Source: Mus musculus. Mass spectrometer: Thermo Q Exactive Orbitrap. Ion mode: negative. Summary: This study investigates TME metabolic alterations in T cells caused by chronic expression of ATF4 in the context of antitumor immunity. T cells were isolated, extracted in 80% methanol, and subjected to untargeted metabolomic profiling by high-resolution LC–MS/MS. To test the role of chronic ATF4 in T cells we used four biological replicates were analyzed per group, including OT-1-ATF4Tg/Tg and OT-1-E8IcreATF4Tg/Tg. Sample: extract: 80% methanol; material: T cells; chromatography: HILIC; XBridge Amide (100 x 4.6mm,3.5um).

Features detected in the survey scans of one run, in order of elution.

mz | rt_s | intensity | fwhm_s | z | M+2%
114.1838 | 529 | 5.3e4 | 17 | - | -
129.0508 | 529 | 4.5e4 | 49 | - | -
114.0616 | 529 | 3.3e4 | 10 | - | -
114.0888 | 529 | 3.2e4 | 15 | - | -
173.0044 | 529 | 3.1e4 | 12 | - | -
129.2097 | 529 | 2.9e4 | 27 | - | -
131.0462 | 529 | 2.8e4 | 124 | - | -
210.0439 | 529 | 2.8e4 | 8 | - | -
115.9416 | 529 | 2.8e4 | 34 | - | -
199.0974 | 529 | 2.6e4 | 24 | - | -
165.0227 | 529 | 2.5e4 | 41 | - | -
60.0198 | 531 | 2.8e4 | 22 | - | -
140.8414 | 531 | 2.4e4 | 15 | - | -
175.0248 | 533 | 2.7e5 | 9 | - | -
212.0330 | 533 | 2.0e5 | 19 | - | -
196.0590 | 533 | 1.6e5 | 15 | - | -
85.0298 | 533 | 1.2e5 | 9 | - | -
114.0602 | 533 | 7.1e4 | 17 | - | -
167.0210 | 533 | 6.9e4 | 8 | - | -
166.9962 | 533 | 5.6e4 | 9 | - | -
211.0014 | 533 | 5.3e4 | 8 | - | -
182.9701 | 533 | 4.5e4 | 15 | - | -
114.0231 | 533 | 3.3e4 | 19 | - | -
170.0821 | 533 | 2.6e4 | 34 | - | -
90.0306 | 534 | 3.9e4 | 32 | - | -
187.9887 | 534 | 2.6e4 | 7 | - | -
180.0595 | 534 | 2.6e4 | 14 | - | -
123.0088 | 534 | 2.4e4 | 41 | - | -
99.0086 | 536 | 1.8e5 | 10 | - | -
117.0237 | 536 | 1.3e5 | 10 | - | -
113.0244 | 536 | 9.5e4 | 138 | - | -
117.1521 | 536 | 6.4e4 | 9 | - | -
129.0324 | 536 | 4.1e4 | 14 | - | -
286.0602 | 536 | 2.8e4 | 9 | - | -
119.0314 | 538 | 4.5e4 | 12 | - | -
174.0772 | 538 | 3.2e4 | 29 | - | -
199.0222 | 538 | 3.2e4 | 7 | - | -
173.0456 | 538 | 2.7e4 | 20 | - | -
116.0638 | 538 | 2.2e4 | 14 | - | -
239.0770 | 539 | 1.8e5 | 26 | - | -
116.0756 | 539 | 9.6e4 | 58 | - | -
240.1352 | 539 | 3.8e4 | 116 | - | -
129.0605 | 539 | 3.8e4 | 12 | - | -
241.1807 | 539 | 2.1e4 | 44 | - | -
78.9861 | 539 | 2.0e4 | 17 | - | -
89.0221 | 541 | 4.3e5 | 22 | 1 | -
179.0561 | 541 | 3.7e5 | 20 | - | -
120.0383 | 541 | 2.6e5 | 27 | - | -
116.0682 | 541 | 1.0e5 | 12 | - | -
223.0199 | 541 | 1.0e5 | 51 | - | -
136.8916 | 541 | 8.1e4 | 58 | - | -
60.0177 | 541 | 7.1e4 | 51 | - | -
99.0199 | 541 | 5.8e4 | 158 | - | -
158.0611 | 541 | 2.7e4 | 24 | - | -
143.0826 | 541 | 2.4e4 | 31 | - | -
254.9676 | 543 | 6.6e4 | 44 | - | -
141.0112 | 543 | 6.3e4 | 51 | - | -
249.1130 | 543 | 3.4e4 | 19 | - | -
86.0251 | 543 | 2.9e4 | 39 | - | -
142.0202 | 545 | 3.6e5 | 112 | - | -
130.0472 | 545 | 1.3e5 | 51 | - | -
111.0087 | 545 | 9.9e4 | 10 | - | -
326.1106 | 545 | 7.9e4 | 180 | - | -
134.9434 | 545 | 7.9e4 | 48 | - | -
156.9976 | 545 | 7.5e4 | 53 | - | -
89.0341 | 545 | 7.0e4 | 15 | - | -
198.0883 | 545 | 5.1e4 | 194 | - | -
293.1756 | 545 | 3.8e4 | 76 | - | -
158.9118 | 545 | 3.3e4 | 66 | - | -
116.1063 | 545 | 3.1e4 | 22 | - | -
187.0514 | 545 | 2.7e4 | 12 | - | -
124.0491 | 545 | 2.5e4 | 31 | - | -
89.0020 | 546 | 1.8e5 | 37 | - | -
131.0843 | 546 | 1.5e5 | 239 | - | -
218.0669 | 546 | 1.5e5 | 10 | - | -
89.0151 | 546 | 1.1e5 | 26 | - | -
130.0703 | 546 | 8.2e4 | 29 | - | -
141.0228 | 546 | 6.5e4 | 24 | - | -
129.0323 | 546 | 3.4e4 | 12 | - | -
260.1121 | 546 | 3.2e4 | 64 | - | -
135.8947 | 546 | 3.1e4 | 68 | - | -
128.0189 | 546 | 2.1e4 | 9 | - | -
189.0669 | 546 | 2.1e4 | 12 | - | -
141.0212 | 548 | 5.3e4 | 15 | - | -
116.0578 | 548 | 3.1e4 | 61 | - | -
124.0512 | 548 | 2.6e4 | 36 | - | -
130.0824 | 550 | 2.9e5 | 32 | - | -
197.0067 | 550 | 1.0e5 | 7 | - | -
231.0144 | 550 | 9.5e4 | 7 | - | -
212.9804 | 550 | 8.2e4 | 10 | - | -
137.9963 | 550 | 3.2e4 | 31 | - | -
164.0645 | 550 | 3.1e4 | 99 | - | -
115.9416 | 550 | 2.7e4 | 22 | - | -
152.0460 | 550 | 2.6e4 | 12 | - | -
159.9923 | 550 | 2.3e4 | 44 | - | -
89.0473 | 551 | 1.7e5 | 15 | - | -
89.0359 | 551 | 6.8e4 | 9 | - | -
205.0354 | 551 | 4.6e4 | 9 | - | -
238.0930 | 551 | 2.4e4 | 20 | - | -
238.9937 | 553 | 1.1e5 | 39 | - | -
